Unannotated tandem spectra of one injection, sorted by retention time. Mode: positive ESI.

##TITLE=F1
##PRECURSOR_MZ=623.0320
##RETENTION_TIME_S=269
| mz | Intensity |
| :-: | :-: |
| 331.9434 | 14 |
| 393.9632 | 24 |
| 413.9702 | 17 |
| 415.9666 | 14 |
| 455.9818 | 21 |
| 475.9890 | 25 |
| 477.9852 | 38 |
| 540.0037 | 100 |
| 558.0151 | 30 |
| 623.0316 | 87 |
END

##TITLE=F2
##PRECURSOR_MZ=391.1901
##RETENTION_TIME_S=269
| mz | Intensity |
| :-: | :-: |
| 130.9747 | 12 |
| 211.0593 | 26 |
| 227.0532 | 11 |
| 318.1168 | 9 |
| 335.1209 | 18 |
| 359.1587 | 31 |
| 360.1634 | 14 |
| 374.1829 | 78 |
| 375.1850 | 25 |
| 391.1872 | 100 |
END

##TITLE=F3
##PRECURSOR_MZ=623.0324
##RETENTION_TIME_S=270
| mz | Intensity |
| :-: | :-: |
| 331.9425 | 13 |
| 393.9631 | 23 |
| 413.9696 | 15 |
| 415.9652 | 15 |
| 455.9823 | 22 |
| 475.9899 | 23 |
| 477.9852 | 39 |
| 540.0040 | 100 |
| 558.0139 | 35 |
| 623.0314 | 87 |
END

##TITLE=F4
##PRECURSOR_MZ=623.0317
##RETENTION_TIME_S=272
| mz | Intensity |
| :-: | :-: |
| 331.9438 | 11 |
| 393.9638 | 22 |
| 413.9706 | 14 |
| 415.9662 | 14 |
| 455.9819 | 20 |
| 475.9897 | 20 |
| 477.9857 | 37 |
| 540.0035 | 100 |
| 558.0148 | 35 |
| 623.0314 | 97 |
END

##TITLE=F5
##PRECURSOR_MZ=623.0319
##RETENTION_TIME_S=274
| mz | Intensity |
| :-: | :-: |
| 331.9438 | 10 |
| 393.9630 | 20 |
| 413.9693 | 11 |
| 415.9657 | 13 |
| 455.9830 | 17 |
| 475.9889 | 19 |
| 477.9848 | 36 |
| 540.0037 | 100 |
| 558.0150 | 30 |
| 623.0314 | 91 |
END

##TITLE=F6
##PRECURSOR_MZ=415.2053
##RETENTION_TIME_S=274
| mz | Intensity |
| :-: | :-: |
| 91.0213 | 5 |
| 107.0558 | 10 |
| 119.0571 | 100 |
| 120.0593 | 16 |
| 133.0379 | 4 |
| 135.0543 | 13 |
END

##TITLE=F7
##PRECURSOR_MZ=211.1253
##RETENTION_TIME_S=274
| mz | Intensity |
| :-: | :-: |
| 70.0295 | 66 |
| 86.0633 | 19 |
| 98.0288 | 68 |
| 114.0627 | 51 |
| 138.1018 | 70 |
| 153.0426 | 13 |
| 154.0488 | 100 |
| 155.1294 | 12 |
| 183.1283 | 42 |
| 211.1251 | 72 |
END

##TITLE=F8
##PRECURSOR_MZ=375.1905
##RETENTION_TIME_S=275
| mz | Intensity |
| :-: | :-: |
| 179.0313 | 9 |
| 211.0598 | 19 |
| 302.1214 | 6 |
| 319.1250 | 11 |
| 343.1630 | 60 |
| 344.1660 | 17 |
| 358.1869 | 95 |
| 359.1899 | 28 |
| 360.1881 | 6 |
| 375.1903 | 100 |
END

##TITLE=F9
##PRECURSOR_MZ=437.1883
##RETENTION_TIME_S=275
| mz | Intensity |
| :-: | :-: |
| 303.1068 | 3 |
| 375.1919 | 2 |
| 397.1733 | 49 |
| 398.1750 | 13 |
| 399.1717 | 2 |
| 415.1839 | 8 |
| 416.1874 | 2 |
| 437.1878 | 100 |
END

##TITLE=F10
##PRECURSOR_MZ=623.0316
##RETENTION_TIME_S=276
| mz | Intensity |
| :-: | :-: |
| 393.9634 | 19 |
| 413.9711 | 14 |
| 415.9662 | 13 |
| 455.9837 | 18 |
| 475.9895 | 23 |
| 477.9849 | 35 |
| 540.0044 | 100 |
| 541.0070 | 11 |
| 558.0146 | 32 |
| 623.0323 | 91 |
END

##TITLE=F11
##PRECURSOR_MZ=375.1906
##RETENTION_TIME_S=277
| mz | Intensity |
| :-: | :-: |
| 179.0305 | 8 |
| 211.0599 | 19 |
| 302.1210 | 7 |
| 319.1253 | 11 |
| 343.1628 | 58 |
| 344.1657 | 16 |
| 358.1868 | 94 |
| 359.1897 | 27 |
| 360.1877 | 6 |
| 375.1902 | 100 |
END

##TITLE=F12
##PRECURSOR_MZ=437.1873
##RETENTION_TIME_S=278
| mz | Intensity |
| :-: | :-: |
| 397.1734 | 100 |
| 398.1761 | 19 |
| 399.1768 | 7 |
| 415.1842 | 16 |
| 416.1865 | 6 |
| 437.1887 | 29 |
END

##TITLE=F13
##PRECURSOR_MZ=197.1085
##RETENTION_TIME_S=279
| mz | Intensity |
| :-: | :-: |
| 70.0294 | 34 |
| 72.0446 | 13 |
| 98.0281 | 52 |
| 100.0440 | 16 |
| 124.0847 | 44 |
| 141.1122 | 16 |
| 153.0403 | 32 |
| 154.0486 | 100 |
| 169.1098 | 48 |
| 197.1087 | 46 |
END

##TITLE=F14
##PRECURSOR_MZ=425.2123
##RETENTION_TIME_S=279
| mz | Intensity |
| :-: | :-: |
| 130.9742 | 16 |
| 148.9867 | 7 |
| 167.0367 | 9 |
| 185.0502 | 27 |
| 195.0338 | 5 |
| 213.0472 | 15 |
| 248.1019 | 11 |
| 266.1140 | 100 |
| 267.1166 | 24 |
| 280.1304 | 15 |
END

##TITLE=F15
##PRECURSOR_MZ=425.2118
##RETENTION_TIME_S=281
| mz | Intensity |
| :-: | :-: |
| 130.9745 | 13 |
| 148.9868 | 9 |
| 167.0364 | 9 |
| 185.0500 | 21 |
| 195.0354 | 8 |
| 213.0467 | 19 |
| 248.1034 | 10 |
| 266.1142 | 100 |
| 267.1183 | 19 |
| 280.1305 | 16 |
END

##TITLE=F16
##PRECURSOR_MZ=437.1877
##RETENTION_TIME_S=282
| mz | Intensity |
| :-: | :-: |
| 70.0278 | 6 |
| 130.9741 | 4 |
| 136.0509 | 5 |
| 140.0430 | 4 |
| 155.0564 | 5 |
| 229.1390 | 4 |
| 303.1087 | 14 |
| 397.1725 | 7 |
| 408.0967 | 6 |
| 437.1871 | 100 |
END

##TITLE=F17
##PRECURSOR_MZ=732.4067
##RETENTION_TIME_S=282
| mz | Intensity |
| :-: | :-: |
| 102.0239 | 15 |
| 115.0572 | 41 |
| 136.0486 | 22 |
| 148.9880 | 14 |
| 226.1004 | 41 |
| 356.2696 | 14 |
| 377.0070 | 15 |
| 384.2721 | 17 |
| 622.0268 | 13 |
| 644.0092 | 100 |
END

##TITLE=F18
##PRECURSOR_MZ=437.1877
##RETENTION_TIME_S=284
| mz | Intensity |
| :-: | :-: |
| 110.0391 | 3 |
| 148.9832 | 3 |
| 169.0243 | 5 |
| 183.1291 | 7 |
| 266.2357 | 3 |
| 303.1090 | 11 |
| 326.1950 | 3 |
| 390.0828 | 6 |
| 435.2665 | 4 |
| 437.1872 | 100 |
END

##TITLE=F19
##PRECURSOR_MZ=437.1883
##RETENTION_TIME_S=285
| mz | Intensity |
| :-: | :-: |
| 110.0412 | 8 |
| 136.0486 | 6 |
| 141.0784 | 5 |
| 183.1266 | 6 |
| 211.1266 | 9 |
| 229.1368 | 17 |
| 303.1093 | 11 |
| 326.1997 | 9 |
| 435.2680 | 7 |
| 437.1879 | 100 |
END

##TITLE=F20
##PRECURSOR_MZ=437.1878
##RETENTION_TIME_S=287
| mz | Intensity |
| :-: | :-: |
| 70.0282 | 6 |
| 120.0539 | 6 |
| 123.0533 | 5 |
| 183.1308 | 6 |
| 205.0181 | 5 |
| 280.1292 | 28 |
| 281.1287 | 6 |
| 303.1074 | 15 |
| 435.2596 | 10 |
| 437.1881 | 100 |
END

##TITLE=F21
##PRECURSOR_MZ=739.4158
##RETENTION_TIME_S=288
| mz | Intensity |
| :-: | :-: |
| 102.0239 | 9 |
| 115.0566 | 15 |
| 136.0490 | 13 |
| 226.0995 | 24 |
| 263.1185 | 10 |
| 268.2489 | 11 |
| 398.2868 | 14 |
| 644.0112 | 100 |
| 645.0144 | 29 |
| 737.5041 | 31 |
END

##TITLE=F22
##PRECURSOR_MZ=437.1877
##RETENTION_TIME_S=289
| mz | Intensity |
| :-: | :-: |
| 130.9743 | 8 |
| 185.0487 | 15 |
| 212.0627 | 15 |
| 213.0467 | 13 |
| 262.1180 | 12 |
| 280.1303 | 100 |
| 281.1339 | 11 |
| 303.1123 | 15 |
| 435.2675 | 9 |
| 437.1883 | 52 |
END

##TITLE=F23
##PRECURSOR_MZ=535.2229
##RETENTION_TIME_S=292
| mz | Intensity |
| :-: | :-: |
| 169.1102 | 20 |
| 266.1150 | 17 |
| 280.1317 | 22 |
| 405.1502 | 22 |
| 443.1692 | 40 |
| 461.1808 | 100 |
| 462.1868 | 34 |
| 479.1892 | 18 |
| 480.2008 | 19 |
| 533.3732 | 55 |
END

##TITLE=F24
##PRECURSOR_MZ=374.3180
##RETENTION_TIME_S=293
| mz | Intensity |
| :-: | :-: |
| 112.9623 | 4 |
| 130.9746 | 11 |
| 148.9853 | 8 |
| 255.2165 | 100 |
| 256.2213 | 20 |
| 374.3184 | 7 |
END

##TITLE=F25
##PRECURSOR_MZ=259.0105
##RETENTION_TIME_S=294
| mz | Intensity |
| :-: | :-: |
| 98.9453 | 10 |
| 112.9604 | 15 |
| 116.9574 | 7 |
| 130.9748 | 100 |
| 148.9872 | 52 |
| 166.9560 | 10 |
| 167.0009 | 23 |
| 184.9679 | 15 |
| 197.1072 | 7 |
| 217.0598 | 6 |
END

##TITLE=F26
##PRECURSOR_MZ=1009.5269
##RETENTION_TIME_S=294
| mz | Intensity |
| :-: | :-: |
| 212.0855 | 18 |
| 230.0585 | 4 |
| 247.0902 | 8 |
| 299.1253 | 7 |
| 327.1220 | 15 |
| 344.1470 | 100 |
| 345.1482 | 19 |
| 346.1526 | 5 |
| 644.2643 | 5 |
| 1009.5307 | 15 |
END

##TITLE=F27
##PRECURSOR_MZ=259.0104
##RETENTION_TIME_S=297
| mz | Intensity |
| :-: | :-: |
| 98.9428 | 6 |
| 100.9607 | 5 |
| 112.9620 | 9 |
| 116.9580 | 6 |
| 120.0543 | 5 |
| 130.9746 | 100 |
| 148.9874 | 64 |
| 166.9551 | 8 |
| 167.0004 | 23 |
| 184.9668 | 5 |
END

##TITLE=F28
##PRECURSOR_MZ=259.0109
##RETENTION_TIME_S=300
| mz | Intensity |
| :-: | :-: |
| 98.9465 | 9 |
| 100.9596 | 7 |
| 105.0395 | 5 |
| 112.9615 | 17 |
| 130.9750 | 100 |
| 136.0509 | 14 |
| 148.9868 | 48 |
| 166.9546 | 9 |
| 166.9975 | 15 |
| 184.9668 | 9 |
END

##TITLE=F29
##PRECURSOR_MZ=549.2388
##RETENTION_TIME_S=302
| mz | Intensity |
| :-: | :-: |
| 229.1361 | 21 |
| 280.1295 | 14 |
| 419.1707 | 14 |
| 437.1833 | 13 |
| 457.1884 | 37 |
| 475.1989 | 100 |
| 476.2053 | 37 |
| 493.2062 | 16 |
| 546.3453 | 12 |
| 547.3632 | 28 |
END

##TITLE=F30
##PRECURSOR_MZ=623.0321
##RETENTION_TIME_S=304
| mz | Intensity |
| :-: | :-: |
| 331.9438 | 12 |
| 393.9630 | 21 |
| 413.9703 | 16 |
| 415.9652 | 14 |
| 455.9819 | 19 |
| 475.9888 | 23 |
| 477.9843 | 39 |
| 540.0037 | 100 |
| 558.0141 | 35 |
| 623.0308 | 89 |
END

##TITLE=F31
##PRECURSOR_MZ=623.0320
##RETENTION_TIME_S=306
| mz | Intensity |
| :-: | :-: |
| 331.9425 | 13 |
| 393.9634 | 23 |
| 413.9716 | 15 |
| 415.9657 | 15 |
| 455.9825 | 20 |
| 475.9903 | 23 |
| 477.9858 | 37 |
| 540.0038 | 100 |
| 558.0139 | 31 |
| 623.0320 | 90 |
END

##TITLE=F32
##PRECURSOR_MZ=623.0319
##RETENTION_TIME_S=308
| mz | Intensity |
| :-: | :-: |
| 331.9435 | 12 |
| 393.9634 | 24 |
| 413.9697 | 15 |
| 415.9654 | 13 |
| 455.9825 | 22 |
| 475.9901 | 23 |
| 477.9858 | 38 |
| 540.0042 | 100 |
| 558.0151 | 34 |
| 623.0322 | 87 |
END

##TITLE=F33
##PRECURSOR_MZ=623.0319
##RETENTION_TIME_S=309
| mz | Intensity |
| :-: | :-: |
| 331.9433 | 12 |
| 393.9633 | 22 |
| 413.9696 | 13 |
| 415.9657 | 13 |
| 455.9822 | 20 |
| 475.9898 | 22 |
| 477.9848 | 39 |
| 540.0042 | 100 |
| 558.0148 | 34 |
| 623.0314 | 84 |
END

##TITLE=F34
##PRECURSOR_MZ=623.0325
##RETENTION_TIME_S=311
| mz | Intensity |
| :-: | :-: |
| 331.9431 | 11 |
| 393.9634 | 21 |
| 413.9699 | 13 |
| 415.9656 | 11 |
| 455.9822 | 21 |
| 475.9890 | 22 |
| 477.9855 | 38 |
| 540.0038 | 100 |
| 558.0157 | 33 |
| 623.0316 | 86 |
END

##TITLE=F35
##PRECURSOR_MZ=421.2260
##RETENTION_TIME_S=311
| mz | Intensity |
| :-: | :-: |
| 112.9608 | 12 |
| 130.9761 | 44 |
| 146.9567 | 31 |
| 148.9872 | 29 |
| 167.0014 | 20 |
| 221.0386 | 15 |
| 321.1340 | 32 |
| 322.1360 | 8 |
| 419.1755 | 100 |
| 421.2234 | 62 |
END

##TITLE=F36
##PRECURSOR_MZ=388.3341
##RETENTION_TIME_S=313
| mz | Intensity |
| :-: | :-: |
| 70.0288 | 7 |
| 88.0431 | 8 |
| 130.9738 | 11 |
| 132.0752 | 73 |
| 133.0773 | 7 |
| 150.0877 | 12 |
| 166.9979 | 5 |
| 283.2491 | 100 |
| 284.2522 | 25 |
| 388.3358 | 15 |
END

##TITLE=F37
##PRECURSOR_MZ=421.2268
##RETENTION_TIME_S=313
| mz | Intensity |
| :-: | :-: |
| 98.9429 | 21 |
| 112.9610 | 21 |
| 130.9748 | 62 |
| 146.9565 | 35 |
| 148.9873 | 48 |
| 166.9993 | 32 |
| 221.0359 | 32 |
| 321.1367 | 43 |
| 419.1766 | 100 |
| 421.2231 | 84 |
END

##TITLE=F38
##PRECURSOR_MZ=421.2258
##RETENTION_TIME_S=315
| mz | Intensity |
| :-: | :-: |
| 98.9434 | 22 |
| 112.9613 | 26 |
| 130.9747 | 100 |
| 146.9563 | 42 |
| 148.9877 | 58 |
| 166.9985 | 31 |
| 221.0368 | 31 |
| 321.1358 | 43 |
| 419.1780 | 20 |
| 421.2256 | 66 |
END

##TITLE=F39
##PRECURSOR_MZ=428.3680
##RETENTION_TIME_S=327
| mz | Intensity |
| :-: | :-: |
| 309.2662 | 100 |
| 310.2705 | 31 |
| 428.3689 | 11 |
END

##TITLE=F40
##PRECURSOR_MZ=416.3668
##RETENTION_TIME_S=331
| mz | Intensity |
| :-: | :-: |
| 283.2502 | 64 |
| 284.2526 | 11 |
| 297.2654 | 100 |
| 298.2705 | 28 |
| 416.3688 | 15 |
END

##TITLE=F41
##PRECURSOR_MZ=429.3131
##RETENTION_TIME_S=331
| mz | Intensity |
| :-: | :-: |
| 99.0109 | 7 |
| 148.9864 | 8 |
| 215.1207 | 7 |
| 309.2677 | 47 |
| 310.2704 | 12 |
| 355.2016 | 5 |
| 427.1466 | 14 |
| 429.3130 | 100 |
END

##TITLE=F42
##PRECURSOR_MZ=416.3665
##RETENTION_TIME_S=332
| mz | Intensity |
| :-: | :-: |
| 119.0584 | 5 |
| 283.2493 | 100 |
| 284.2545 | 20 |
| 285.2513 | 4 |
| 297.2663 | 96 |
| 298.2711 | 25 |
| 299.2744 | 6 |
| 416.3667 | 15 |
END

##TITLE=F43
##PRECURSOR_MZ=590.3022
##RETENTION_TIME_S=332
| mz | Intensity |
| :-: | :-: |
| 311.2837 | 100 |
| 312.2851 | 30 |
| 547.2811 | 4 |
END

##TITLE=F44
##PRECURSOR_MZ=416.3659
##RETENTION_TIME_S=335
| mz | Intensity |
| :-: | :-: |
| 130.9750 | 4 |
| 283.2504 | 100 |
| 284.2537 | 34 |
| 297.2683 | 30 |
| 298.2697 | 12 |
| 416.3687 | 12 |
END

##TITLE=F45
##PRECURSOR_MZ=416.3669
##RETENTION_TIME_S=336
| mz | Intensity |
| :-: | :-: |
| 109.0716 | 6 |
| 119.0582 | 10 |
| 123.0103 | 6 |
| 283.2505 | 100 |
| 284.2521 | 31 |
| 297.2666 | 17 |
| 298.2690 | 10 |
| 311.2828 | 34 |
| 416.3666 | 26 |
END

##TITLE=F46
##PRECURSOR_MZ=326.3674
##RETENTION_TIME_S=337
| mz | Intensity |
| :-: | :-: |
| 130.9731 | 1 |
| 184.1853 | 1 |
| 186.2011 | 21 |
| 187.2031 | 3 |
| 326.3673 | 100 |
END

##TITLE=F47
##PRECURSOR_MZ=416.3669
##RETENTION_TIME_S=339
| mz | Intensity |
| :-: | :-: |
| 88.0424 | 4 |
| 114.0631 | 10 |
| 132.0749 | 68 |
| 133.0776 | 5 |
| 150.0882 | 10 |
| 283.2513 | 8 |
| 297.2659 | 5 |
| 311.2829 | 100 |
| 312.2881 | 26 |
| 416.3662 | 18 |
END

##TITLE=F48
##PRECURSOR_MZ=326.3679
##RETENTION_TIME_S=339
| mz | Intensity |
| :-: | :-: |
| 184.1871 | 2 |
| 186.1993 | 32 |
| 187.2053 | 5 |
| 326.3672 | 100 |
END

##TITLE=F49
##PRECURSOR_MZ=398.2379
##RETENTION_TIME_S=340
| mz | Intensity |
| :-: | :-: |
| 121.0042 | 3 |
| 181.0776 | 3 |
| 283.2502 | 4 |
| 395.1616 | 4 |
| 396.1543 | 13 |
| 396.2222 | 4 |
| 398.2366 | 100 |
END

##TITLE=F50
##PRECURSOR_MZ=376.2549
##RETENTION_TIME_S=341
| mz | Intensity |
| :-: | :-: |
| 86.0271 | 17 |
| 117.0405 | 36 |
| 119.0573 | 83 |
| 131.0587 | 23 |
| 143.0611 | 10 |
| 145.0751 | 100 |
| 146.0801 | 26 |
| 159.0938 | 58 |
| 160.0960 | 17 |
| 376.2517 | 16 |
END

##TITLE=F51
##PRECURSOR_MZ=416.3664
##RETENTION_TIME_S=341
| mz | Intensity |
| :-: | :-: |
| 110.0405 | 4 |
| 114.0629 | 7 |
| 132.0748 | 74 |
| 150.0881 | 9 |
| 251.0332 | 10 |
| 283.2517 | 5 |
| 297.2716 | 4 |
| 311.2819 | 100 |
| 312.2859 | 27 |
| 416.3629 | 22 |
END

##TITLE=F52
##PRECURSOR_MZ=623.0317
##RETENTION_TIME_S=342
| mz | Intensity |
| :-: | :-: |
| 393.9619 | 23 |
| 413.9700 | 13 |
| 415.9658 | 13 |
| 455.9813 | 18 |
| 475.9893 | 20 |
| 477.9848 | 36 |
| 540.0035 | 100 |
| 558.0150 | 31 |
| 620.4413 | 11 |
| 623.0300 | 88 |
END

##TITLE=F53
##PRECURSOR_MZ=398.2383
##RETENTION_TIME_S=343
| mz | Intensity |
| :-: | :-: |
| 148.9900 | 4 |
| 396.2251 | 4 |
| 398.2367 | 100 |
END

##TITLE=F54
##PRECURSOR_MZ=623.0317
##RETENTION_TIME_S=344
| mz | Intensity |
| :-: | :-: |
| 331.9428 | 11 |
| 393.9631 | 24 |
| 413.9695 | 15 |
| 415.9653 | 14 |
| 455.9824 | 20 |
| 475.9897 | 22 |
| 477.9850 | 38 |
| 540.0042 | 100 |
| 558.0157 | 32 |
| 623.0312 | 85 |
END

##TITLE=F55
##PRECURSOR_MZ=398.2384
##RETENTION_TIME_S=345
| mz | Intensity |
| :-: | :-: |
| 398.2350 | 100 |
END

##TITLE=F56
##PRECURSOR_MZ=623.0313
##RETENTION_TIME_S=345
| mz | Intensity |
| :-: | :-: |
| 331.9442 | 12 |
| 393.9635 | 24 |
| 413.9712 | 11 |
| 415.9666 | 14 |
| 455.9821 | 20 |
| 475.9893 | 22 |
| 477.9848 | 39 |
| 540.0034 | 100 |
| 558.0148 | 33 |
| 623.0313 | 94 |
END

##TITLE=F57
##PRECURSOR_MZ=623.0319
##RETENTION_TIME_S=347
| mz | Intensity |
| :-: | :-: |
| 331.9428 | 11 |
| 393.9631 | 24 |
| 413.9697 | 13 |
| 415.9660 | 14 |
| 455.9818 | 19 |
| 475.9899 | 23 |
| 477.9851 | 38 |
| 540.0035 | 100 |
| 558.0151 | 36 |
| 623.0311 | 90 |
END

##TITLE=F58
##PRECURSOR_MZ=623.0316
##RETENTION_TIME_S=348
| mz | Intensity |
| :-: | :-: |
| 331.9438 | 14 |
| 393.9630 | 27 |
| 413.9712 | 18 |
| 415.9669 | 14 |
| 455.9829 | 21 |
| 475.9886 | 23 |
| 477.9858 | 41 |
| 540.0037 | 100 |
| 558.0149 | 32 |
| 623.0330 | 81 |
END

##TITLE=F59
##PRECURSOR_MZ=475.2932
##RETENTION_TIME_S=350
| mz | Intensity |
| :-: | :-: |
| 251.0310 | 100 |
| 252.0366 | 10 |
| 307.0983 | 96 |
| 308.1020 | 17 |
| 363.1633 | 70 |
| 364.1660 | 19 |
| 419.2250 | 6 |
END

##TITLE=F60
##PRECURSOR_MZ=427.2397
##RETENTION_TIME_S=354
| mz | Intensity |
| :-: | :-: |
| 146.0947 | 5 |
| 167.0801 | 9 |
| 188.9956 | 6 |
| 301.1253 | 7 |
| 311.2825 | 100 |
| 312.2883 | 13 |
| 315.1097 | 10 |
| 427.2396 | 32 |
END

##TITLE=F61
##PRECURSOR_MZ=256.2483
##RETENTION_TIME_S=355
| mz | Intensity |
| :-: | :-: |
| 83.0511 | 4 |
| 88.0431 | 10 |
| 102.0592 | 12 |
| 116.0780 | 9 |
| 130.9720 | 5 |
| 144.1128 | 4 |
| 169.9854 | 4 |
| 172.1502 | 5 |
| 195.0963 | 4 |
| 256.2484 | 100 |
END

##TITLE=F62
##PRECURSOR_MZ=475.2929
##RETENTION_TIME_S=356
| mz | Intensity |
| :-: | :-: |
| 229.1360 | 6 |
| 251.0302 | 100 |
| 252.0345 | 14 |
| 307.0961 | 100 |
| 308.1043 | 14 |
| 363.1620 | 65 |
| 364.1669 | 21 |
| 419.2366 | 4 |
END

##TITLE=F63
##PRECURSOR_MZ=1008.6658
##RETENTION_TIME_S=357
| mz | Intensity |
| :-: | :-: |
| 227.1573 | 24 |
| 324.2060 | 25 |
| 328.1783 | 23 |
| 437.2961 | 31 |
| 441.2647 | 39 |
| 455.3065 | 38 |
| 568.3971 | 41 |
| 685.4501 | 100 |
| 686.4538 | 47 |
| 1008.6664 | 91 |
END

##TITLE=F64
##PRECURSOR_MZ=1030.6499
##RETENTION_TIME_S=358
| mz | Intensity |
| :-: | :-: |
| 917.5529 | 1 |
| 1030.6460 | 100 |
END

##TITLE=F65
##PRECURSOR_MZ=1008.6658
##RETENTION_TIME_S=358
| mz | Intensity |
| :-: | :-: |
| 227.1599 | 22 |
| 324.2074 | 21 |
| 328.1767 | 23 |
| 441.2661 | 51 |
| 455.3049 | 24 |
| 554.3577 | 20 |
| 568.3937 | 27 |
| 685.4494 | 100 |
| 686.4542 | 38 |
| 1008.6621 | 78 |
END

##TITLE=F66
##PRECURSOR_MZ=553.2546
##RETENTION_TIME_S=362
| mz | Intensity |
| :-: | :-: |
| 211.1261 | 8 |
| 229.1370 | 14 |
| 244.1096 | 4 |
| 263.1284 | 4 |
| 419.1797 | 6 |
| 550.6277 | 11 |
| 551.6299 | 7 |
| 553.2542 | 100 |
END

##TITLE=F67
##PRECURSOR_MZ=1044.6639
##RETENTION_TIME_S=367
| mz | Intensity |
| :-: | :-: |
| 707.4297 | 1 |
| 1044.6632 | 100 |
END

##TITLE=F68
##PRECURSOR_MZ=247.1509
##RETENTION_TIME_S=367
| mz | Intensity |
| :-: | :-: |
| 83.0254 | 6 |
| 107.0302 | 14 |
| 120.0525 | 33 |
| 124.0587 | 100 |
| 125.0616 | 6 |
| 148.0614 | 17 |
| 153.0421 | 6 |
| 154.0478 | 19 |
| 165.0904 | 9 |
| 172.0899 | 7 |
END

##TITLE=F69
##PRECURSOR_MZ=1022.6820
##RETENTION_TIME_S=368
| mz | Intensity |
| :-: | :-: |
| 227.1586 | 25 |
| 328.1758 | 26 |
| 338.2234 | 30 |
| 441.2663 | 52 |
| 451.3107 | 25 |
| 469.3245 | 32 |
| 582.4124 | 36 |
| 685.4511 | 100 |
| 686.4547 | 37 |
| 1022.6822 | 75 |
END

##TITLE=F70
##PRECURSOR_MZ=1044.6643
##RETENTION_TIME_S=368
| mz | Intensity |
| :-: | :-: |
| 707.4301 | 1 |
| 931.5775 | 1 |
| 1044.6636 | 100 |
END

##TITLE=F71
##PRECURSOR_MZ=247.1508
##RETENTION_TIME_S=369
| mz | Intensity |
| :-: | :-: |
| 83.0258 | 7 |
| 98.0279 | 12 |
| 107.0270 | 7 |
| 120.0525 | 21 |
| 124.0588 | 100 |
| 125.0611 | 7 |
| 148.0615 | 36 |
| 154.0482 | 16 |
| 165.0900 | 11 |
| 189.0924 | 9 |
END

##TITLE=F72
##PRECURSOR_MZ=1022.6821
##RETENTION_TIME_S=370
| mz | Intensity |
| :-: | :-: |
| 227.1581 | 39 |
| 328.1768 | 27 |
| 338.2225 | 32 |
| 441.2656 | 55 |
| 451.3135 | 26 |
| 469.3218 | 34 |
| 582.4117 | 35 |
| 685.4514 | 100 |
| 686.4534 | 42 |
| 1022.6804 | 76 |
END

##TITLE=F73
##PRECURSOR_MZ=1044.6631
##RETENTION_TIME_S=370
| mz | Intensity |
| :-: | :-: |
| 707.4300 | 1 |
| 1044.6644 | 100 |
END

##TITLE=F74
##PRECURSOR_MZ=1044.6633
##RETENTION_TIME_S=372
| mz | Intensity |
| :-: | :-: |
| 1044.6631 | 100 |
END

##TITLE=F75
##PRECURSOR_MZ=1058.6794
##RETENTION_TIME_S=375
| mz | Intensity |
| :-: | :-: |
| 707.4388 | 1 |
| 1058.6794 | 100 |
END

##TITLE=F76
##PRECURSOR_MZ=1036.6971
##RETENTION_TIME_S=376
| mz | Intensity |
| :-: | :-: |
| 227.1580 | 27 |
| 328.1772 | 21 |
| 352.2393 | 27 |
| 441.2651 | 47 |
| 465.3279 | 21 |
| 483.3393 | 29 |
| 596.4259 | 29 |
| 685.4512 | 100 |
| 686.4529 | 38 |
| 1036.6964 | 85 |
END

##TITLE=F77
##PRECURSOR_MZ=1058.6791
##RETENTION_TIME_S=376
| mz | Intensity |
| :-: | :-: |
| 1057.7336 | 1 |
| 1058.6791 | 100 |
END

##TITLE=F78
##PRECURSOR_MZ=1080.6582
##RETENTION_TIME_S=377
| mz | Intensity |
| :-: | :-: |
| 1058.6925 | 3 |
| 1062.6473 | 9 |
| 1063.6953 | 2 |
| 1080.6598 | 100 |
END

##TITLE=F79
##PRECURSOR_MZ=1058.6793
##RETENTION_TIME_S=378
| mz | Intensity |
| :-: | :-: |
| 814.5065 | 1 |
| 1058.6798 | 100 |
END

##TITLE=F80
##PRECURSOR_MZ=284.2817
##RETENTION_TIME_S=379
| mz | Intensity |
| :-: | :-: |
| 79.0195 | 3 |
| 88.0432 | 12 |
| 102.0611 | 8 |
| 107.0555 | 4 |
| 116.0778 | 5 |
| 130.0957 | 4 |
| 186.1595 | 3 |
| 228.2118 | 3 |
| 284.2815 | 100 |
END

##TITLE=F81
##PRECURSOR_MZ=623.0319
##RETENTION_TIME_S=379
| mz | Intensity |
| :-: | :-: |
| 331.9431 | 14 |
| 393.9641 | 24 |
| 413.9711 | 15 |
| 415.9664 | 14 |
| 455.9828 | 22 |
| 475.9888 | 24 |
| 477.9857 | 40 |
| 540.0037 | 100 |
| 558.0164 | 37 |
| 623.0321 | 82 |
END

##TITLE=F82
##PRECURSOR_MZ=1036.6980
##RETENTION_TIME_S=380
| mz | Intensity |
| :-: | :-: |
| 227.1582 | 26 |
| 328.1761 | 23 |
| 352.2397 | 26 |
| 370.2507 | 19 |
| 441.2664 | 45 |
| 483.3383 | 32 |
| 596.4243 | 29 |
| 685.4504 | 100 |
| 686.4569 | 38 |
| 1036.6976 | 79 |
END

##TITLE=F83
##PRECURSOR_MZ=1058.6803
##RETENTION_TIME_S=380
| mz | Intensity |
| :-: | :-: |
| 1057.7277 | 3 |
| 1058.6805 | 100 |
END

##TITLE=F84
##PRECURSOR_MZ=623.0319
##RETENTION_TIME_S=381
| mz | Intensity |
| :-: | :-: |
| 331.9435 | 14 |
| 393.9627 | 24 |
| 413.9707 | 15 |
| 415.9666 | 15 |
| 455.9828 | 22 |
| 475.9892 | 24 |
| 477.9853 | 41 |
| 540.0039 | 100 |
| 558.0151 | 31 |
| 623.0319 | 80 |
END

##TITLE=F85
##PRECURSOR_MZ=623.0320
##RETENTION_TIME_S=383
| mz | Intensity |
| :-: | :-: |
| 331.9432 | 12 |
| 393.9627 | 24 |
| 413.9699 | 16 |
| 415.9658 | 17 |
| 455.9830 | 20 |
| 475.9902 | 25 |
| 477.9848 | 41 |
| 540.0038 | 100 |
| 558.0157 | 32 |
| 623.0317 | 87 |
END

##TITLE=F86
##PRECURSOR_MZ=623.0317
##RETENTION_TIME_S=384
| mz | Intensity |
| :-: | :-: |
| 331.9423 | 14 |
| 393.9633 | 26 |
| 413.9709 | 16 |
| 415.9653 | 14 |
| 455.9821 | 20 |
| 475.9901 | 24 |
| 477.9852 | 40 |
| 540.0041 | 100 |
| 558.0150 | 35 |
| 623.0319 | 86 |
END

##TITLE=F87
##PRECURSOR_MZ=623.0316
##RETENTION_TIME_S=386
| mz | Intensity |
| :-: | :-: |
| 331.9428 | 11 |
| 393.9630 | 25 |
| 413.9706 | 18 |
| 415.9658 | 17 |
| 455.9817 | 21 |
| 475.9893 | 26 |
| 477.9860 | 40 |
| 540.0035 | 100 |
| 558.0154 | 33 |
| 623.0314 | 79 |
END

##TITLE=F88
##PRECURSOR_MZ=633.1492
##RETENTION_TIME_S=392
| mz | Intensity |
| :-: | :-: |
| 116.0394 | 2 |
| 194.9826 | 3 |
| 223.0478 | 2 |
| 284.9981 | 2 |
| 286.9929 | 2 |
| 299.0497 | 4 |
| 301.0485 | 3 |
| 355.0596 | 6 |
| 357.0577 | 10 |
| 633.1495 | 100 |
END

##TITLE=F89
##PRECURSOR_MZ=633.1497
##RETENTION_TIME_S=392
| mz | Intensity |
| :-: | :-: |
| 223.0461 | 4 |
| 225.0224 | 2 |
| 284.9956 | 3 |
| 299.0497 | 4 |
| 355.0617 | 6 |
| 356.0640 | 3 |
| 357.0565 | 7 |
| 358.0602 | 3 |
| 361.0160 | 4 |
| 633.1503 | 100 |
END

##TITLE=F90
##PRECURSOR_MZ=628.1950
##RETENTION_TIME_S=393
| mz | Intensity |
| :-: | :-: |
| 223.0451 | 54 |
| 225.0256 | 29 |
| 281.0383 | 17 |
| 284.9975 | 46 |
| 299.0498 | 55 |
| 300.0497 | 16 |
| 355.0611 | 100 |
| 356.0605 | 42 |
| 357.0582 | 26 |
| 359.0190 | 26 |
END

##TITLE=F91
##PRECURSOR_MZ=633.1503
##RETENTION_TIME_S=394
| mz | Intensity |
| :-: | :-: |
| 223.0452 | 4 |
| 225.0272 | 3 |
| 284.9965 | 4 |
| 299.0510 | 5 |
| 301.0486 | 5 |
| 355.0601 | 4 |
| 356.0618 | 3 |
| 357.0591 | 6 |
| 358.0582 | 3 |
| 633.1498 | 100 |
END

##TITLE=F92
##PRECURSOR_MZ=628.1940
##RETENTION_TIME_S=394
| mz | Intensity |
| :-: | :-: |
| 223.0453 | 64 |
| 224.0474 | 19 |
| 225.0265 | 30 |
| 266.9836 | 18 |
| 284.9965 | 65 |
| 299.0495 | 60 |
| 355.0603 | 100 |
| 356.0614 | 42 |
| 357.0598 | 23 |
| 359.0204 | 30 |
END

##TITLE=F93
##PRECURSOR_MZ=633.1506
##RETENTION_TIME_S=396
| mz | Intensity |
| :-: | :-: |
| 223.0466 | 7 |
| 225.0292 | 5 |
| 284.9975 | 4 |
| 286.9962 | 3 |
| 299.0509 | 4 |
| 355.0609 | 5 |
| 356.0614 | 4 |
| 357.0571 | 10 |
| 361.0168 | 4 |
| 633.1505 | 100 |
END

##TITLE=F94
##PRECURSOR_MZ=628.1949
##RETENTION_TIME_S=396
| mz | Intensity |
| :-: | :-: |
| 223.0456 | 51 |
| 225.0262 | 36 |
| 266.9861 | 16 |
| 281.0395 | 16 |
| 284.9956 | 46 |
| 299.0498 | 55 |
| 355.0611 | 100 |
| 356.0623 | 50 |
| 357.0566 | 20 |
| 359.0190 | 26 |
END

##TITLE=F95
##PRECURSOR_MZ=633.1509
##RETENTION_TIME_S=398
| mz | Intensity |
| :-: | :-: |
| 223.0458 | 8 |
| 283.0308 | 5 |
| 299.0451 | 11 |
| 301.0442 | 7 |
| 355.0538 | 5 |
| 356.0604 | 5 |
| 357.0598 | 12 |
| 358.0593 | 5 |
| 359.0233 | 8 |
| 633.1489 | 100 |
END

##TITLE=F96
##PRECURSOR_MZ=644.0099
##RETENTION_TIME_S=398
| mz | Intensity |
| :-: | :-: |
| 283.2505 | 5 |
| 642.4229 | 100 |
END

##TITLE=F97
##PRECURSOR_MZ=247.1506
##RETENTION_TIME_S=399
| mz | Intensity |
| :-: | :-: |
| 83.0263 | 6 |
| 98.0297 | 10 |
| 107.0287 | 12 |
| 120.0515 | 24 |
| 124.0591 | 100 |
| 148.0619 | 36 |
| 149.0663 | 5 |
| 154.0493 | 13 |
| 165.0897 | 8 |
| 172.0889 | 6 |
END

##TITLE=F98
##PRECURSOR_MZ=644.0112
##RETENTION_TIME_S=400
| mz | Intensity |
| :-: | :-: |
| 255.2182 | 6 |
| 283.2489 | 21 |
| 311.2845 | 7 |
| 642.3361 | 4 |
| 642.4214 | 100 |
END

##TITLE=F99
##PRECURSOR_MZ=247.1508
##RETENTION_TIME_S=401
| mz | Intensity |
| :-: | :-: |
| 70.0287 | 5 |
| 98.0274 | 7 |
| 103.0237 | 5 |
| 107.0293 | 9 |
| 120.0516 | 15 |
| 124.0587 | 100 |
| 148.0612 | 21 |
| 154.0490 | 10 |
| 165.0915 | 6 |
| 172.0886 | 5 |
END

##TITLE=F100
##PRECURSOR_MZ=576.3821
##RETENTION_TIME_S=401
| mz | Intensity |
| :-: | :-: |
| 109.0710 | 2 |
| 133.0580 | 1 |
| 144.0507 | 1 |
| 166.0684 | 2 |
| 188.0816 | 1 |
| 221.1194 | 1 |
| 239.2224 | 1 |
| 574.3682 | 1 |
| 576.3818 | 100 |
END

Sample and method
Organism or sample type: Staphylococcus sp.
Acquired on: impact HD
Medium: TSB
Extract: SPE HLB, 100% MeOH elution
Material: culture extract of skin isolate
Setting: human skin isolate
Title: Human Skin Microbiome Isolates
